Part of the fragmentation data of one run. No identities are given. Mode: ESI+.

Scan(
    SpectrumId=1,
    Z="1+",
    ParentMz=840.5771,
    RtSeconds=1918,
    m_z=[655.5305, 822.4774, 781.4211, 804.6027, 699.5432, 753.6091, 633.5793, 797.5120, 782.4523, 740.5634, 700.3871, 207.9624, 742.4473, 720.4601, 779.8223, 681.6499, 482.2393, 341.2152],
    height=[100, 95, 47, 22, 18, 16, 13, 13, 10, 10, 8, 8, 7, 6, 6, 6, 5, 5]
)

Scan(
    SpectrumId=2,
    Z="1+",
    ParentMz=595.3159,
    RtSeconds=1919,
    m_z=[539.2836, 253.1217, 577.4732, 231.0030, 309.1640, 159.0365, 215.0824, 576.5857, 171.0975, 483.2372, 174.9731, 538.5602, 298.3232, 549.5948, 537.4054, 578.2822, 550.5580, 510.9404],
    height=[100, 24, 24, 23, 22, 21, 19, 18, 13, 12, 11, 9, 9, 9, 8, 7, 7, 5]
)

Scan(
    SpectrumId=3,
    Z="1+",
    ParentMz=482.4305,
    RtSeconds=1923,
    m_z=[464.2940, 465.4087, 437.4282, 396.9260, 419.2927, 473.6509, 397.9703, 341.3772, 227.1091, 446.2735, 400.1020, 438.3876, 424.4619, 423.4920, 373.3566, 406.4946, 408.3006, 410.2941],
    height=[100, 58, 28, 13, 7, 7, 5, 5, 5, 4, 4, 4, 4, 4, 4, 4, 3, 3]
)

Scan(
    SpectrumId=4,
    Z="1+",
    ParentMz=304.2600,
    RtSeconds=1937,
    m_z=[287.1783, 286.1873, 269.1699, 230.1908, 131.0093, 234.2494, 212.0471, 243.9443, 241.0910, 194.1282, 221.0887, 227.1144, 174.9596, 289.2126, 135.1318, 205.1792, 247.0816, 215.1884],
    height=[100, 48, 25, 18, 18, 14, 13, 11, 11, 10, 10, 9, 8, 8, 8, 7, 7, 7]
)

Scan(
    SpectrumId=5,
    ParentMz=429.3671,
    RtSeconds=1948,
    m_z=[98.9841, 208.9525, 359.0275, 341.0172, 318.9215, 412.2759, 206.0730, 149.0445, 346.2284],
    height=[100, 54, 16, 13, 9, 8, 6, 5, 5]
)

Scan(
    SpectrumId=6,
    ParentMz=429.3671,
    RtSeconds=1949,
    m_z=[318.8562, 340.9531, 208.8921, 412.2786, 411.3121, 346.2312, 319.9299, 206.0258, 297.3109],
    height=[100, 17, 11, 10, 3, 3, 3, 3, 2]
)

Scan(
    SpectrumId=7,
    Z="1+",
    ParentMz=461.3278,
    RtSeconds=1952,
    m_z=[444.3316, 443.3403, 322.2921, 378.2645, 461.3255, 208.0500, 360.2618, 206.0263, 445.3125, 266.2028, 170.0070],
    height=[100, 69, 36, 25, 17, 9, 8, 5, 3, 3, 2]
)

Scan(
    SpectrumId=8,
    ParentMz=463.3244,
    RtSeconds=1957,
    m_z=[445.3196, 446.2980, 322.2499, 380.2368, 444.3452, 362.2323, 323.2730, 209.9994, 208.0636, 447.1294, 324.3602, 408.3398, 378.0525, 379.2272],
    height=[100, 99, 29, 20, 9, 8, 8, 7, 4, 4, 4, 3, 3, 3]
)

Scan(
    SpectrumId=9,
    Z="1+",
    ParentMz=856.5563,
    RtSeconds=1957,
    m_z=[769.4715, 184.0729, 465.2342, 463.2173, 485.2036, 207.9981, 262.2753, 233.0533, 485.8554, 804.2664, 244.1963, 411.6689, 728.1639, 258.8982, 131.8228, 143.0713, 119.8368],
    height=[100, 100, 64, 28, 25, 10, 6, 6, 6, 6, 6, 5, 5, 5, 5, 5, 5]
)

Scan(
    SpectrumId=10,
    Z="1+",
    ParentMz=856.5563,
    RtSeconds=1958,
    m_z=[769.5554, 838.5414, 770.4639, 671.4966, 820.6898, 715.6700, 797.5510, 572.1946, 184.1017, 771.5946, 812.8892, 758.5959, 465.3290, 463.3079, 813.6257, 573.2605, 369.1780, 793.6051],
    height=[100, 25, 22, 12, 8, 8, 7, 7, 6, 6, 4, 4, 4, 3, 3, 3, 3, 3]
)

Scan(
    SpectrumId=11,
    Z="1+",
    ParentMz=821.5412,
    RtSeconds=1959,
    m_z=[184.0729, 384.1522, 603.3228, 385.1556, 602.3204, 185.0769, 463.5105, 396.0326, 143.9778, 161.8337, 751.0118, 644.2682, 93.9961],
    height=[100, 32, 18, 15, 14, 10, 4, 4, 4, 4, 4, 4, 4]
)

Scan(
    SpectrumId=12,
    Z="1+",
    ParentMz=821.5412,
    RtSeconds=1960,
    m_z=[603.2985, 602.4103, 778.7274, 184.1102, 385.1970, 803.6464, 384.1945, 785.9238, 764.1117, 723.6379, 735.7484, 699.3743, 680.4355, 804.4878, 790.4346, 539.8577, 589.4067, 762.3303],
    height=[100, 46, 27, 23, 20, 19, 19, 18, 17, 16, 13, 10, 9, 9, 8, 8, 8, 7]
)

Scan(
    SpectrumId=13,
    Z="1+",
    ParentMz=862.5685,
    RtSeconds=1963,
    m_z=[775.4790, 593.2105, 819.5431, 677.6292, 862.5701, 592.1761, 844.5884, 721.4420, 649.4446, 655.5973, 739.6731, 498.2556, 648.3318, 776.2900, 207.9737, 803.6327, 764.5132, 486.2193],
    height=[100, 75, 49, 38, 34, 32, 23, 16, 15, 13, 10, 9, 9, 9, 8, 7, 6, 6]
)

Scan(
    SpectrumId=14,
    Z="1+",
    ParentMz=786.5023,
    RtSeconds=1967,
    m_z=[743.0457, 239.0484, 769.4791, 645.5910, 184.0696, 568.4293, 702.1598, 601.5376, 726.5944, 727.6643, 701.4263, 750.3617, 627.5134, 688.5653, 487.3357, 473.1662, 768.4652, 674.2035],
    height=[100, 83, 72, 69, 48, 40, 38, 37, 31, 30, 29, 28, 28, 28, 24, 23, 20, 19]
)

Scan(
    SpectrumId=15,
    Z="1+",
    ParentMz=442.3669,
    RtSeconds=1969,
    m_z=[128.9529, 331.3123, 309.2845, 360.2415, 357.1539, 174.1488, 263.2913, 337.2483, 316.2258, 237.9669, 315.3785, 160.8892],
    height=[100, 91, 70, 63, 53, 52, 50, 49, 43, 41, 40, 38]
)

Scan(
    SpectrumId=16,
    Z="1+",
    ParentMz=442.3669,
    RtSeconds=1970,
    m_z=[424.4653, 397.2552, 369.2614, 425.3584, 379.2704, 356.9397, 283.2619, 382.2485, 337.1443, 313.1182, 433.4409, 386.2850, 269.2215, 271.0861, 284.3207, 239.0322, 342.2303, 359.9604],
    height=[100, 64, 52, 49, 42, 34, 24, 20, 15, 13, 13, 13, 12, 11, 10, 9, 8, 8]
)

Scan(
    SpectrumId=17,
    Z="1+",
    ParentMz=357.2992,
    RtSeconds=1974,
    m_z=[245.1520, 339.0246, 114.9597, 132.9257, 311.3147, 227.0328, 191.1264, 285.2286, 269.0309, 296.1791, 283.0963, 271.9966, 86.0946, 339.8210, 199.1092, 322.2883, 109.0958, 247.1478],
    height=[100, 78, 61, 25, 22, 19, 17, 16, 13, 12, 11, 11, 10, 9, 9, 9, 8, 8]
)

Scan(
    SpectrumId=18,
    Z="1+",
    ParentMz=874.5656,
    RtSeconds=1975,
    m_z=[787.3146, 689.6676, 856.5811, 678.4327, 788.2880, 830.4043, 746.5365, 838.7201, 789.8470, 590.1550, 815.6061, 733.6219, 287.0331, 555.4604, 717.7598, 667.4543, 831.4764, 533.0987],
    height=[100, 91, 70, 37, 30, 30, 26, 25, 22, 20, 19, 18, 16, 15, 15, 14, 14, 14]
)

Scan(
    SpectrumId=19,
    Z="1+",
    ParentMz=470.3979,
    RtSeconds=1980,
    m_z=[452.4936, 453.4344, 425.3783, 407.3434, 411.0606, 435.3436, 251.1149, 252.2149, 438.4951, 362.2412, 382.9716, 256.0856, 428.3607, 454.3022, 331.3420, 384.7764, 416.2830, 386.0135],
    height=[100, 34, 27, 16, 14, 13, 13, 11, 8, 7, 7, 6, 6, 6, 6, 6, 5, 5]
)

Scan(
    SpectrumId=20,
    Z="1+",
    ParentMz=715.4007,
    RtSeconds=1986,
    m_z=[715.4037, 603.2781, 659.3411, 547.2159],
    height=[100, 98, 25, 17]
)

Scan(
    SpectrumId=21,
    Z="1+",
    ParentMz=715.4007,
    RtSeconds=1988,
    m_z=[659.3029, 603.2889],
    height=[100, 11]
)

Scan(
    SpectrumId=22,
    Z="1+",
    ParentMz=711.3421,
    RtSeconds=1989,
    m_z=[666.6426, 626.1752, 613.5380, 693.3718, 692.7133, 694.4308, 612.6275, 625.3146, 653.5321, 665.4070, 647.6892, 591.5450, 393.1522, 467.3124, 409.2014, 520.3387, 517.2799, 590.5182],
    height=[100, 99, 93, 85, 82, 62, 57, 45, 44, 40, 33, 30, 24, 24, 23, 22, 20, 20]
)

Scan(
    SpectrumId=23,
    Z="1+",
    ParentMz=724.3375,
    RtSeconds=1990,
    m_z=[626.5911, 625.5746, 706.4979, 705.6589, 583.5013, 364.2390, 679.5330, 664.6519, 642.2579, 360.2389, 694.4125, 639.1731, 604.5689, 539.5898, 431.8900, 665.5475, 661.9315, 603.6052],
    height=[100, 97, 59, 25, 23, 19, 13, 11, 11, 11, 10, 10, 10, 9, 9, 9, 9, 8]
)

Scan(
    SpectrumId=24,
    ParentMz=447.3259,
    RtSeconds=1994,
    m_z=[429.2359, 289.1126, 307.1633, 141.1438, 430.2195, 431.2112, 432.3488, 228.1137, 305.1863, 389.0403, 361.9560, 387.2547, 215.1443, 229.1903, 401.1951, 180.1423, 148.9366, 343.3652],
    height=[100, 53, 34, 29, 25, 19, 18, 16, 11, 11, 11, 9, 7, 7, 6, 6, 6, 5]
)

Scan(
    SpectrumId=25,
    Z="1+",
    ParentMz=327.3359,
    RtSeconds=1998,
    m_z=[250.9180, 281.2272, 309.1635, 267.2143, 174.9565, 239.1299, 285.2147, 283.0389, 310.2715, 266.1114, 271.1805, 249.1606],
    height=[100, 19, 13, 10, 8, 5, 4, 3, 2, 2, 2, 2]
)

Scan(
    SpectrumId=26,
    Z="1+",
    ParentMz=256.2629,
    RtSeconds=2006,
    m_z=[238.2614, 220.1753, 239.2190, 196.1773, 116.1157, 210.1957, 144.0555, 219.1856, 179.0917, 153.1714, 168.9794, 142.0289, 172.2131, 195.2336, 111.0005, 109.0992, 138.9510, 228.2887],
    height=[100, 68, 45, 41, 32, 28, 16, 14, 14, 13, 13, 12, 12, 12, 11, 11, 10, 10]
)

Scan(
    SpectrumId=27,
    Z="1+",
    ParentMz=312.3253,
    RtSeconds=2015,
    m_z=[294.1543, 295.2031, 226.9810, 253.1219, 266.0474, 267.2242, 277.2047, 254.1094, 241.1977, 129.0770, 258.1950, 270.2496, 171.0504, 275.0096, 183.0638, 109.0519, 192.1634, 284.3564],
    height=[100, 91, 34, 28, 28, 25, 25, 17, 11, 11, 10, 9, 8, 8, 8, 7, 7, 7]
)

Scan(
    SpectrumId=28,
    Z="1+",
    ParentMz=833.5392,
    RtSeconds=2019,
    m_z=[746.5165, 770.5640, 815.4984, 745.5515, 550.5245, 713.7925, 355.1689, 714.5397, 790.8142, 795.5396, 593.3640, 281.1896, 648.5217, 759.6178, 184.0058, 341.3734, 342.2566, 592.6273],
    height=[100, 67, 32, 22, 21, 11, 10, 10, 9, 9, 9, 8, 8, 7, 7, 7, 7, 7]
)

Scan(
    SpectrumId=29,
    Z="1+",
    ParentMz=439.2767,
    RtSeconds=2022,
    m_z=[221.1104, 219.1743, 439.2771],
    height=[100, 15, 15]
)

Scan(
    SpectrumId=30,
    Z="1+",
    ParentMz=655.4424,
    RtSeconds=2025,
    m_z=[638.2579, 599.3406, 637.3082, 581.4240, 569.9853, 597.4124, 582.4767, 647.8837, 595.4352, 628.5948, 618.3763, 625.4877, 579.3677, 573.3676, 592.7988, 611.0396, 209.1039, 468.4675],
    height=[100, 58, 32, 21, 17, 15, 12, 12, 12, 11, 11, 10, 10, 10, 10, 10, 10, 10]
)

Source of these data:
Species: Mus musculus
MS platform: LTQ Orbitrap Velos
Run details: time: 6 days; treatment: wild-type West Nile virus; method: LC-MS/MS lipidomics, positive mode, C18 150 mm; strain: C57BL/6J; material: brain cortex; extract: MPLEx chloroform/methanol, lipid phase
Title: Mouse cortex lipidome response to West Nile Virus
